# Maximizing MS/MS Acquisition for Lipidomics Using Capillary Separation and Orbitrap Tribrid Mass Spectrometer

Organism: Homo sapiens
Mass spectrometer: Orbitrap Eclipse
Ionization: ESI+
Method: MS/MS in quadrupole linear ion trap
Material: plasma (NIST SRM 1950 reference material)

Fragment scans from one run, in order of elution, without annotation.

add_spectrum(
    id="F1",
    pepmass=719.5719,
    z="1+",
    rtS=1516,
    Mz=[86.0930,146.9210,148.9920,184.0320,185.0640,186.1231,208.9120,539.5600,573.4950,594.5840,595.6490],
    h=[16,25,11,100,19,16,5,9,8,10,10]
)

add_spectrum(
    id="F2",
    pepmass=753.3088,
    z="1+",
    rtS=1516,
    Mz=[95.9030,105.0200,106.8950,126.1310,127.8830,143.8860,182.9810,185.8460,299.0470,452.3930,464.3690,482.3890,511.4150,529.4581,570.6310],
    h=[28,26,25,29,52,6,83,13,4,6,44,100,43,10,50]
)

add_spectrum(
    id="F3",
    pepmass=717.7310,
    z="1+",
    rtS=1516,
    Mz=[86.0460,146.9570,184.0611,185.0601,571.6121,576.5760,593.5931],
    h=[5,58,100,5,27,33,58]
)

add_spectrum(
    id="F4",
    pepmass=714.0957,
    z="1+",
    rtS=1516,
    Mz=[184.1701,354.8410,382.6990,423.7860,424.8231,435.1691,467.3350,481.8250,508.8680,512.7280,514.1830,535.0340,539.7630,540.9400,576.8740,589.9590,603.8281,714.1000],
    h=[22,36,59,22,100,17,31,20,48,26,17,18,19,49,61,31,29,24]
)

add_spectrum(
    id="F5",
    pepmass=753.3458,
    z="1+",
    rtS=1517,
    Mz=[86.8770,125.9000,182.9170,183.8510,483.3940],
    h=[7,8,4,100,4]
)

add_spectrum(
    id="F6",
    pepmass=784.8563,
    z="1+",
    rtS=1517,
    Mz=[86.9190,95.9050,98.9100,99.8740,127.8280,182.8990,185.9900,313.3130,478.3530,496.4090,528.4020,601.6130],
    h=[100,14,33,40,28,51,5,4,23,45,20,20]
)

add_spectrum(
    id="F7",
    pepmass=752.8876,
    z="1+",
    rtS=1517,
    Mz=[86.9870,95.0060,95.9470,98.1170,100.0680,101.8580,104.8920,106.8710,126.0610,127.9350,185.9840,464.3090,465.3350,482.3500,483.3860,511.3730,512.4171,571.6480],
    h=[100,8,20,52,53,6,14,23,31,42,33,15,20,32,44,12,22,32]
)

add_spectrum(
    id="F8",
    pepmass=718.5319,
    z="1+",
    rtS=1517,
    Mz=[80.9930,86.1070,147.0070,184.0300,185.0570,538.4660,572.6310,575.5470,576.6641,577.5250,594.4910],
    h=[4,6,23,100,13,11,14,6,7,59,23]
)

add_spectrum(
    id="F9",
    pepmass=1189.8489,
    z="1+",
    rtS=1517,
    Mz=[85.9760,95.0580,104.0870,125.0200,147.1121,184.1290,185.0580,198.1311,364.1520,464.3670,469.1951,478.4240,479.3941,497.5070,511.3981,528.2590,529.2590,571.6220],
    h=[38,14,54,25,18,100,28,18,25,17,40,21,15,19,56,65,52,28]
)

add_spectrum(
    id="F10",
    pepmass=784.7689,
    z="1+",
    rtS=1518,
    Mz=[87.0490,95.9310,97.1090,98.0791,105.9930,185.8360,478.3430,496.4181,528.3690,601.5760],
    h=[100,10,7,16,5,6,18,37,18,17]
)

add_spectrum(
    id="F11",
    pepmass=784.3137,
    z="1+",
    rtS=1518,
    Mz=[86.8890,183.8730,478.3760,496.3950,528.3961,601.5840],
    h=[20,100,5,10,5,5]
)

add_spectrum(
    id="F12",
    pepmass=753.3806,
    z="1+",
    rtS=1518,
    Mz=[87.0070,96.0050,100.1340,104.8860,106.0530,106.9320,125.8300,126.9440,127.9430,143.8890,185.8220,452.3380,464.3720,482.3280,511.4500,529.4860,570.5930],
    h=[100,28,43,16,12,21,57,28,38,5,10,5,43,97,43,11,49]
)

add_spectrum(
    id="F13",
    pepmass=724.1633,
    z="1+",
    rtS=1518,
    Mz=[119.1000,121.0300,157.1681,184.1360,219.0460,229.1540,335.1990,337.2570,362.4061,388.1910,471.2150,487.4410,527.3280,539.4640,551.3701,552.5890,664.3661,703.6851],
    h=[39,18,12,21,14,17,19,100,18,24,16,13,52,14,35,15,13,19]
)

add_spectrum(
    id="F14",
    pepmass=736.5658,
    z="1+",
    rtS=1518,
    Mz=[66.9771,94.9921,116.9600,119.0851,129.0560,130.9011,137.0321,145.1351,147.1730,184.0390,185.0950,186.1120,269.1850,289.1890,359.1320,378.2961,457.1970,736.5601],
    h=[9,9,6,9,13,7,6,7,7,100,19,6,8,7,41,19,6,6]
)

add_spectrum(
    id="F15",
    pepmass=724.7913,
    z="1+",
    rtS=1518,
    Mz=[68.9610,81.0370,95.1320,107.1220,109.1121,123.1110,166.1210,184.0130,215.9270,335.3660,337.2730,363.1851,375.7240,388.2130,527.1641,541.5471,567.9031,583.5860],
    h=[19,15,13,12,18,22,11,96,10,35,100,10,12,19,14,10,23,32]
)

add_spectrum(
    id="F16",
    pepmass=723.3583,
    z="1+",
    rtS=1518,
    Mz=[81.0040,137.0111,184.0421,185.0651,186.0331,198.0700,247.1650,265.1390,267.1440,444.1001,452.3820,533.7450,551.2780,552.2480,575.3400,599.7961,600.8720,667.1840],
    h=[8,13,100,32,11,10,12,9,8,9,13,12,8,8,8,22,15,7]
)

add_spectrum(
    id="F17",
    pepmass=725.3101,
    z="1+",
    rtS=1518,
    Mz=[86.0691,101.9800,123.0760,146.9110,183.8480,184.1890,216.2120,337.2940,385.3170,388.4691,476.4870,517.8600,528.4420,542.4350,543.1310,666.5571,666.9140,707.9720],
    h=[6,10,14,11,10,6,8,10,16,7,13,7,8,100,8,67,6,7]
)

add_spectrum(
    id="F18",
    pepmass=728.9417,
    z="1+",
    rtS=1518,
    Mz=[86.8921,184.0780,186.0430,287.2910,308.2740,328.3320,370.3091,407.2680,416.8090,453.3820,464.4900,502.5380,524.3671,545.9930,547.0820,590.5400,643.6300,710.8951],
    h=[5,100,5,5,5,6,6,7,5,6,6,11,5,5,6,15,11,6]
)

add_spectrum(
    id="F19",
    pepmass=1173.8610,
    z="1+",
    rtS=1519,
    Mz=[86.0340,104.1031,124.9201,184.0901,198.0680,323.8170,452.3520,464.4611,469.2480,478.4540,483.1990,483.5020,511.3630,511.7931,512.3730,528.5050,529.3821,570.4750],
    h=[56,21,21,100,32,12,12,99,18,18,14,13,85,22,13,43,14,28]
)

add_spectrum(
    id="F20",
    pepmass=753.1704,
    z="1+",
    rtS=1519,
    Mz=[104.8950,183.8990,482.3810],
    h=[5,100,5]
)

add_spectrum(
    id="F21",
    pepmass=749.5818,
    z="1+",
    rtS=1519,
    Mz=[86.0790,184.0791,185.0400,186.0510],
    h=[4,100,24,19]
)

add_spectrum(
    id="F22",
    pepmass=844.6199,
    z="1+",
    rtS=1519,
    Mz=[184.0641,185.0810,186.1361,663.4420],
    h=[100,14,6,11]
)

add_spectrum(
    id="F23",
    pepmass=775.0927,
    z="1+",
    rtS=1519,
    Mz=[86.0990,95.0970,146.9270,184.0810,356.7991,426.7290,468.8290,510.9621,514.8140,542.9430,570.5700,571.6281,592.5800,593.5521,716.0050,716.4830,717.6340],
    h=[27,4,74,18,6,6,6,8,5,9,11,46,32,100,6,12,43]
)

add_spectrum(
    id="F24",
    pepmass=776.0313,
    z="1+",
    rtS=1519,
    Mz=[86.0990,146.9281,183.9581,475.3291,570.6020,571.6380,572.3620,592.3300,592.7310,593.5621,716.5010,717.6021,718.4250],
    h=[46,96,39,5,10,50,5,4,7,100,5,65,10]
)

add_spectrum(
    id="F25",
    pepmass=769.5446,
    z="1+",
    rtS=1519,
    Mz=[86.0721,184.0421,185.0480,186.0460],
    h=[7,100,32,20]
)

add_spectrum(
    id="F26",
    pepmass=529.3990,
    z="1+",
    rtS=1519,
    Mz=[86.0880,104.1391,105.1410,184.0630,185.0670,512.4420],
    h=[5,32,7,100,30,9]
)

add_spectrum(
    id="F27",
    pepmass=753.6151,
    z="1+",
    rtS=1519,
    Mz=[87.9920,184.0150,184.8050,185.8220],
    h=[6,52,100,34]
)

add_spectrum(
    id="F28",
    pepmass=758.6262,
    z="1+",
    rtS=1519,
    Mz=[183.9310],
    h=[100]
)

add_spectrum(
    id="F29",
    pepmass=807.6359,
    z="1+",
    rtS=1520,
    Mz=[86.0930,146.9541,183.9901,185.0251,602.6331,623.4980,624.5730,748.5941,807.6401],
    h=[11,13,100,11,9,5,36,11,9]
)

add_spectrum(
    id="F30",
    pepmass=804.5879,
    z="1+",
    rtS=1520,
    Mz=[86.0990,146.9590,184.0630,185.0740,622.5640,746.5140],
    h=[9,5,100,15,20,6]
)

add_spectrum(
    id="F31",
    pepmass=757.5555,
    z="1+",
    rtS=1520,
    Mz=[86.1131,184.0891,185.0941,186.0721,187.0681],
    h=[6,100,43,42,10]
)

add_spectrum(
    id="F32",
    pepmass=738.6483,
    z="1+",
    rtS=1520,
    Mz=[86.0560,184.0840,185.0820,186.0570,313.3080,599.4860],
    h=[5,100,19,8,11,24]
)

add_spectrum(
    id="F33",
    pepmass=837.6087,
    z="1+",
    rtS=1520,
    Mz=[184.0600,185.0450,186.1241,267.9700,464.3270,511.4270,595.2850,791.6511],
    h=[100,24,20,6,4,8,5,8]
)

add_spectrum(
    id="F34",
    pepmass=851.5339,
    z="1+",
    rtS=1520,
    Mz=[86.0810,104.1080,124.8660,184.0871,185.0130,261.0930,282.0040,284.0480,298.0781,319.8970,324.0031,337.9690,405.1821,463.4260,464.2981,491.1150,511.4570,570.5541],
    h=[44,44,12,100,19,9,53,60,14,15,10,20,14,10,92,12,60,23]
)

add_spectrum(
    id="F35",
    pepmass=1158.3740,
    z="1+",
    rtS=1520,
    Mz=[86.1150,104.0820,163.0530,184.1140,199.0830,365.1141,365.9630,405.3320,424.2170,452.2800,464.3170,465.1940,511.4051,511.8070,512.4741,570.5910,572.4910,790.1140],
    h=[60,14,18,86,13,17,11,12,12,14,46,12,100,13,42,24,13,11]
)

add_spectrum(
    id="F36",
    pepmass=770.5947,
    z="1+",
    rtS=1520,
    Mz=[86.1130,184.0511,185.0771,186.0260,187.0201,770.5900],
    h=[6,100,30,26,7,5]
)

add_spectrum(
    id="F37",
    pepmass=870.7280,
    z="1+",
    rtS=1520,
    Mz=[86.0190,125.0030,184.0101,184.9981,217.1280,264.0600,289.9830,306.0710,310.9661,341.4110,409.0690,464.2290,528.3570,529.3160,648.0590,689.2500,689.6560,826.9501],
    h=[17,8,100,14,7,8,8,13,8,6,6,7,7,7,6,33,23,6]
)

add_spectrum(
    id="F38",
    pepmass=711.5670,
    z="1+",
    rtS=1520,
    Mz=[129.1501,173.0690,184.0791,210.1911,262.1310,264.2060,265.1810,283.8580,362.8720,372.0981,528.4000,557.2600,570.6440,587.4871,602.0090,636.3110,639.2291,655.7050],
    h=[5,9,100,8,7,7,7,5,5,6,18,6,5,18,5,7,7,6]
)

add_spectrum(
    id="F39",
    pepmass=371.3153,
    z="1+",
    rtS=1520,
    Mz=[72.9831,73.9501,91.0630,93.0491,100.9770,111.0711,112.0900,129.1100,130.0311,147.1020,149.0711,187.0291,271.0110,284.8310,285.1460,286.9040,355.0551,357.0511],
    h=[54,13,48,17,13,24,14,20,14,11,16,16,14,18,28,100,28,34]
)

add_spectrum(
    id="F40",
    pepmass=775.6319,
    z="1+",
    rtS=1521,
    Mz=[86.0841,147.0170,184.1221,185.0860,186.0760,474.3651,570.6350,592.5990,716.6130],
    h=[23,61,29,8,6,6,47,100,50]
)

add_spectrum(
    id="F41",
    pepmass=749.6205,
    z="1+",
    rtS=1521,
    Mz=[184.0860,185.0201,186.0350,385.2840,386.2550],
    h=[100,23,15,6,9]
)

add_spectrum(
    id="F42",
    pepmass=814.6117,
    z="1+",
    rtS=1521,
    Mz=[86.0740,146.9330,184.0121,185.0130,186.1021,187.0571,631.5910,755.5931],
    h=[17,21,100,49,44,11,31,49]
)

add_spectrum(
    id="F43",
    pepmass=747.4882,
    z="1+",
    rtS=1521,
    Mz=[86.0991,184.1051,185.0310,186.0381,364.3010,385.3200],
    h=[4,100,30,13,4,13]
)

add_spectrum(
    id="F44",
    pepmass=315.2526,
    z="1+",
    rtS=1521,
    Mz=[54.9221,56.9821,69.0640,70.9780,81.0371,91.0830,92.0931,93.0560,111.1030,121.0981,139.1181,148.9931,149.9021,185.1021,187.0870,203.0921,225.1411,226.0140],
    h=[32,32,15,28,33,42,29,19,13,51,100,49,17,26,12,64,19,39]
)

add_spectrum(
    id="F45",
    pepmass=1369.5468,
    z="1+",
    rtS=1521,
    Mz=[462.6821,490.7770,504.8600,532.8050,574.9390,589.7370,605.9520,615.8430,616.9420,631.0201,647.9351,648.9390,650.0680,674.9270,676.0610,690.0641,757.9340,800.1090],
    h=[34,13,15,28,20,17,12,22,100,24,29,74,11,14,80,10,16,30]
)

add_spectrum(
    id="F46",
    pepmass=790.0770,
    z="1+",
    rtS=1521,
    Mz=[71.0371,85.0830,86.0890,146.9870,184.0450,314.2841,345.0331,388.7421,389.0911,408.9380,476.7510,477.2460,494.8091,495.2290,607.5710,730.5201,731.1151,731.5620],
    h=[11,17,26,14,100,16,11,50,75,14,17,20,35,34,29,16,13,71]
)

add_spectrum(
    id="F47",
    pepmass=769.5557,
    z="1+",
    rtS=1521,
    Mz=[86.0601,146.8610,184.0531,185.0661,186.0741,187.0511,588.5161,647.5131],
    h=[7,5,100,30,29,10,4,12]
)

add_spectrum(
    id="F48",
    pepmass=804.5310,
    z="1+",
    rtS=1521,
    Mz=[86.0650,146.9670,184.0141,185.0520,622.5941,746.5471],
    h=[9,4,100,15,19,8]
)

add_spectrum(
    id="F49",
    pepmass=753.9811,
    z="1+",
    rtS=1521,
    Mz=[184.1250,184.9950,185.9830],
    h=[100,33,13]
)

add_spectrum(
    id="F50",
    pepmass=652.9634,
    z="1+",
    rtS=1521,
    Mz=[95.1190,223.0940,239.0491,281.0041,299.1871,355.0421,386.0090,401.4380,427.6920,469.9560,484.9730,511.9781,525.2020,526.9020,536.9171,553.9900,581.1810,585.7120],
    h=[11,16,11,12,30,100,14,13,30,14,15,45,13,17,16,48,42,11]
)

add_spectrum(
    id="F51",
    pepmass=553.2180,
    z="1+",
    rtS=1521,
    Mz=[221.2280,222.0601,223.0600,223.9941,225.1220,226.0390,227.0041,239.1050,240.1131,240.9521,241.8791,300.0610,300.9781,356.9760,372.1660,384.7960,426.7710,468.9580],
    h=[22,27,18,25,20,20,20,18,23,31,26,16,18,30,21,100,50,39]
)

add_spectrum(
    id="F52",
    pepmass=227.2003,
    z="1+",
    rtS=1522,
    Mz=[54.9031,56.0210,69.0210,79.0550,81.0900,82.0141,84.9490,91.0400,103.0040,104.9810,106.0410,106.9650,120.0940,144.0891,153.1440,180.1060,183.0410,212.0640],
    h=[78,35,9,22,20,23,46,14,9,21,19,78,100,8,11,8,12,9]
)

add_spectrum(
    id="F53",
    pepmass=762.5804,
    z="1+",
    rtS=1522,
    Mz=[86.0480,184.0540,185.0350,186.1400,187.0950],
    h=[4,100,45,45,10]
)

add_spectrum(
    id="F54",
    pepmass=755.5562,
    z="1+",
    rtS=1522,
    Mz=[185.0000,185.9510,570.5630],
    h=[100,47,7]
)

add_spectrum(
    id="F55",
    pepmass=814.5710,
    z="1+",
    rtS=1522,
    Mz=[81.0180,86.0950,146.9760,184.0551,185.0430,186.0681,187.1330,609.5700,631.6041,755.5380],
    h=[4,18,29,100,44,43,9,4,33,58]
)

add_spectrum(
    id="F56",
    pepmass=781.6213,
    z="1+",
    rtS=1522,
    Mz=[86.0551,146.9830,184.0551,185.0840,576.5311,597.5710,598.5290,722.5850],
    h=[13,22,100,10,13,8,44,17]
)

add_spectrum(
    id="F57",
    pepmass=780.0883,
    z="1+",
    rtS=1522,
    Mz=[146.8730,184.1160,575.5580,597.5731,721.5101],
    h=[35,100,26,72,33]
)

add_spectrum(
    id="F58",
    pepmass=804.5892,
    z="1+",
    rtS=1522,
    Mz=[86.0561,146.9651,184.0970,601.5950,623.5470,747.5850],
    h=[9,10,100,6,26,9]
)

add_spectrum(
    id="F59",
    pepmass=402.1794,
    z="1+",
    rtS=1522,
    Mz=[91.0430,99.0851,100.0731,149.0191,166.9700,167.9850,221.0250,222.1310,225.0930,226.0811,227.0301,239.0370,240.0500,295.0031,296.0521,299.8160,300.2140,314.2240],
    h=[18,100,40,17,15,11,22,44,61,75,11,33,38,15,63,20,11,13]
)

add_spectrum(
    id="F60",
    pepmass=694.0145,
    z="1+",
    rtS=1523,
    Mz=[184.0510,185.0960,383.6840,384.8320,426.8170,427.2391,440.1920,454.7460,483.8330,509.8450,510.9971,514.7371,525.0360,551.7791,552.1410,583.9990,587.9360,633.9930],
    h=[23,15,27,32,20,19,16,15,23,35,38,25,78,29,100,35,18,72]
)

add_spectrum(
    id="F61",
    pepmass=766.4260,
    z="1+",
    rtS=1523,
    Mz=[86.9380,95.0800,125.8330,181.9070,185.7740,339.2610,480.4000,526.4120,625.6430],
    h=[32,4,39,7,4,6,61,100,11]
)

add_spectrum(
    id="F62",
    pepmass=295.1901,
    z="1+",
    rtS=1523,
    Mz=[56.9100,73.0380,91.0540,225.0181,227.0401],
    h=[9,23,26,100,16]
)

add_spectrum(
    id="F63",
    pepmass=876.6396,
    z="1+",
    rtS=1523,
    Mz=[85.9170,104.1400,184.0740,264.2600,305.8510,306.1580,306.8910,308.2090,354.0730,383.1761,502.4920,516.5890,519.0820,534.5760,550.6680,603.2980,635.4050,830.5991],
    h=[29,13,100,91,28,29,26,12,16,14,44,18,12,17,13,13,17,12]
)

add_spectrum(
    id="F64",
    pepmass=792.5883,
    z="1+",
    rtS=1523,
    Mz=[183.9800,184.9510],
    h=[100,43]
)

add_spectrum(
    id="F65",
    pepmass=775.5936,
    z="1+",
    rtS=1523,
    Mz=[86.1080,146.9621,184.1160,185.0970,186.1021,355.0731,356.0221,385.3830,386.3101,474.3741,570.6310,592.5770,716.5790],
    h=[24,63,62,23,15,6,5,4,7,5,46,100,50]
)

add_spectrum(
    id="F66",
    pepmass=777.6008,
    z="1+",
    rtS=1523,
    Mz=[86.0610,146.9850,149.0560,184.0161,185.1140,208.0300,355.0910,356.0331,357.0431,358.0710,570.6750,571.6830,572.6331,592.6431,593.6021,594.5731,717.5491,718.5521],
    h=[17,65,9,39,10,7,15,13,14,7,7,11,49,11,22,100,7,64]
)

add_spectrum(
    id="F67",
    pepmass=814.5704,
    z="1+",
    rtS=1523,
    Mz=[81.0730,95.0901,146.9740,147.9770,183.9770,185.0850,186.0340,187.0240,279.0881,610.6310,631.5600,632.6160,756.5521],
    h=[6,6,50,5,44,15,13,8,4,6,6,64,100]
)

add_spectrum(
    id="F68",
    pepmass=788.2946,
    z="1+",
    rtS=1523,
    Mz=[86.0930,95.0810,146.9191,184.0390,185.0980,186.0110,279.2581,583.5471,605.5900,729.6020],
    h=[18,5,33,28,10,11,14,7,51,100]
)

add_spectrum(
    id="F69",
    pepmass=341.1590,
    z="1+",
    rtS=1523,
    Mz=[54.9200,56.9990,71.0421,73.0080,81.0260,91.0410,99.1161,325.0140],
    h=[12,8,6,60,5,69,100,24]
)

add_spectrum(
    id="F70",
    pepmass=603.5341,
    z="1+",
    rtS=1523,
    Mz=[67.0570,69.0331,71.0380,80.9881,83.0981,95.0861,97.1090,107.1121,109.0730,111.0460,121.1391,123.1461,135.0890,137.0880,149.1480,263.2470,265.2210,267.3210],
    h=[62,38,34,95,44,100,66,19,78,25,29,45,20,21,17,50,19,20]
)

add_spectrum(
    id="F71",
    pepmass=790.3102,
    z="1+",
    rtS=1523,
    Mz=[86.1151,146.9890,184.1290,388.9550,476.9821,494.9120,606.5320,607.5090,730.5980,731.5681],
    h=[14,17,100,18,9,17,5,17,9,53]
)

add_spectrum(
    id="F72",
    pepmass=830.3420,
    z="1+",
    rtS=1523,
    Mz=[71.0081,83.0710,86.1180,97.0131,146.9990,184.0370,268.2761,490.0121,534.0090,625.6610,647.6010,728.3060,771.5320,772.2960],
    h=[5,7,14,4,18,45,37,27,21,10,100,21,31,34]
)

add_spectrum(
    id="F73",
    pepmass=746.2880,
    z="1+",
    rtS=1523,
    Mz=[79.0861,91.0770,105.1240,131.1281,184.1140,185.0851,186.0840,266.2990,279.3281,364.3160,385.3020],
    h=[5,6,4,4,52,16,6,11,6,31,100]
)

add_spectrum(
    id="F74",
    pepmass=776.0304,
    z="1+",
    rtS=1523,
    Mz=[73.0220,91.0131,184.1060,185.0121,186.0810,284.9781,286.1180,299.1110,299.9871,355.0910,356.0930,359.0320,359.9510,371.1020,372.1230,429.1300,430.1050,592.5491],
    h=[19,13,89,24,12,29,18,37,23,100,83,37,31,15,15,11,17,11]
)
